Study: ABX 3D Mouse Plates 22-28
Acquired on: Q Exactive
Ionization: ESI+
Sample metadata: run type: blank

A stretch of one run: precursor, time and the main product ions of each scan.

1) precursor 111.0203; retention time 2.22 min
55.0548 53
69.0704 40
70.9422 56
77.9991 64
78.9993 39
87.0043 224
88.0045 999
89.0022 257
93.0701 39
97.0098 322
98.0074 76

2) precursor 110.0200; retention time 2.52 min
67.0546 66
72.9374 33
77.9990 316
87.0042 999
88.0043 236
90.9478 31
96.0093 30
97.0096 52

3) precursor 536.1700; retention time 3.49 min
73.0473 144
91.0574 230
149.0450 199
167.0556 327
225.0433 37
239.0947 88
281.0515 131
283.0310 34
299.0616 999
300.0627 102
344.9766 137
359.0284 79
415.0373 42

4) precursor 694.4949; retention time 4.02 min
51.0016 39
57.0705 307
66.0380 46
113.0770 46
327.0768 92
355.0940 55
383.1405 479
439.2038 620
485.9733 58
495.2659 999
496.2741 191
551.3286 345
607.3925 242

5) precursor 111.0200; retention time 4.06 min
78.9993 39
87.0043 91
88.0044 999
89.0021 246
97.0097 370
98.0072 102

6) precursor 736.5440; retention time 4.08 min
72.0811 233
74.0716 260
74.0967 999

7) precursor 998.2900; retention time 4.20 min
73.0471 692
91.0575 999
149.0448 141
167.0555 368
223.0638 207
225.0432 201
239.0958 103
268.9778 83
281.0518 112
285.0095 635
297.0833 30
299.0304 36
299.0619 688
300.0618 39
341.0201 33
342.9985 36
355.0703 910
356.0696 115
359.0285 620
360.0295 90
371.1028 194
373.0818 89
429.0898 195

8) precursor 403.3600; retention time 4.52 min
57.0706 51
71.0859 31
283.2632 999
284.2664 573
285.2697 45
331.3882 38
403.3615 155

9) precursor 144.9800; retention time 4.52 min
62.9295 205
103.9557 158
121.9663 999
144.9823 50

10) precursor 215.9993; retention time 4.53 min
85.9675 59
87.9771 999
173.9889 480
175.0983 66

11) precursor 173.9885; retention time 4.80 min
118.9675 999
132.0809 910
144.0809 177
157.0758 182

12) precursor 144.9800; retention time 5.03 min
62.9295 214
103.9556 143
121.9662 999
144.9822 56

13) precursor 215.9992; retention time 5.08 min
70.9889 41
87.9772 999
148.0648 40
151.8945 48
165.8185 45
173.9886 402

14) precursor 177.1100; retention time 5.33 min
90.8820 63
135.0914 122
136.0873 118
141.8748 73
161.1067 72
177.1137 999

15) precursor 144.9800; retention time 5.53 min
62.9295 173
103.9556 130
121.9662 999
144.9823 54

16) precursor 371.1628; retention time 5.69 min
63.6432 34
69.3115 42
161.5738 41
184.6520 43
196.4282 44
283.2630 462
310.3075 50
371.1640 999

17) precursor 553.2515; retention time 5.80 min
124.9380 65
198.9743 999
461.2047 392
462.2079 54
553.2534 130

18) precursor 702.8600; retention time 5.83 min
90.9768 541
158.9643 568
184.0738 246
226.9518 999
362.9255 95

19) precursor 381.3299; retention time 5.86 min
57.0704 8
90.9765 9
129.0479 185
131.0272 42
145.0429 196
283.2748 8
292.0710 8
347.2877 33
349.2198 8
357.2671 10
363.3203 62
365.2986 17
381.3297 999

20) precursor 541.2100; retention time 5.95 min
102.0777 60
115.9641 78
127.0999 63
185.1181 103
214.9254 103
228.9406 999
246.9514 670
254.9564 93
270.9521 287
283.2634 106
284.2686 81
284.9678 99
302.9769 990
311.2952 122
313.2747 583
314.2797 109
467.1728 107
472.5022 84
541.2108 128

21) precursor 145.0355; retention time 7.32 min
84.9600 125
97.0079 62
104.0088 39
121.9663 131
122.0195 999
126.9555 31

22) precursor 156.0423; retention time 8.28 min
59.9798 17
72.9374 321
74.0966 191
74.9380 22
84.9379 44
85.9460 25
90.9477 110
96.9378 93
102.9483 47
113.9638 406
114.9484 50
114.9666 39
115.9641 159
116.9720 24
127.9417 19
130.0630 122
131.9744 139
132.9585 50
132.9749 21
140.9515 28
142.9671 75
156.0424 999

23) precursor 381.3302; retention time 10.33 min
72.8961 22
129.0482 233
145.0436 185
158.9415 30
363.3198 36
381.3301 999

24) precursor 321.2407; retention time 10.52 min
57.0703 72
123.0798 82
149.1317 83
202.7955 85
256.8434 162
274.8535 158
321.2392 999

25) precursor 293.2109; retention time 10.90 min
115.9643 205
125.0602 31
229.9576 159
247.9678 37
293.2112 999

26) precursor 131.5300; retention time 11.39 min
78.9991 46
88.0044 999
89.0021 241
97.0096 350
98.0074 100
115.9642 175
116.9721 63
117.9598 40

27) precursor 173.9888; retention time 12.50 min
74.8951 261
87.9771 384
91.9135 380
118.9678 999
123.0047 252
132.0811 506
133.0768 337

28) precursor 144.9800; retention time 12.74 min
62.9295 197
103.9557 133
121.9663 999
144.9823 60

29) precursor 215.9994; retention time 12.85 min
87.9772 999
173.9889 449
179.8536 32

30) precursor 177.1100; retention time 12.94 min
62.0896 36
98.0786 35
119.0490 52
135.0919 91
136.0868 85
137.0951 50
177.1139 999

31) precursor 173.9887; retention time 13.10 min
87.9771 194
118.9676 967
132.0810 999
173.9900 215

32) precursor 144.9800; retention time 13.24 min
62.9295 198
103.9557 139
121.9663 999
144.9823 55

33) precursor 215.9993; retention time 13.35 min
87.9771 999
173.9888 486

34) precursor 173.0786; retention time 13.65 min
52.9532 16
61.9794 18
74.8745 20
87.9769 29
101.9709 19
118.9673 34
132.0813 45
173.0786 999

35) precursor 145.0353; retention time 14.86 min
62.9295 74
72.9375 36
84.9598 127
90.9478 35
97.0077 64
103.9555 70
104.0086 41
118.9677 42
121.9662 543
122.0193 999
126.9557 59
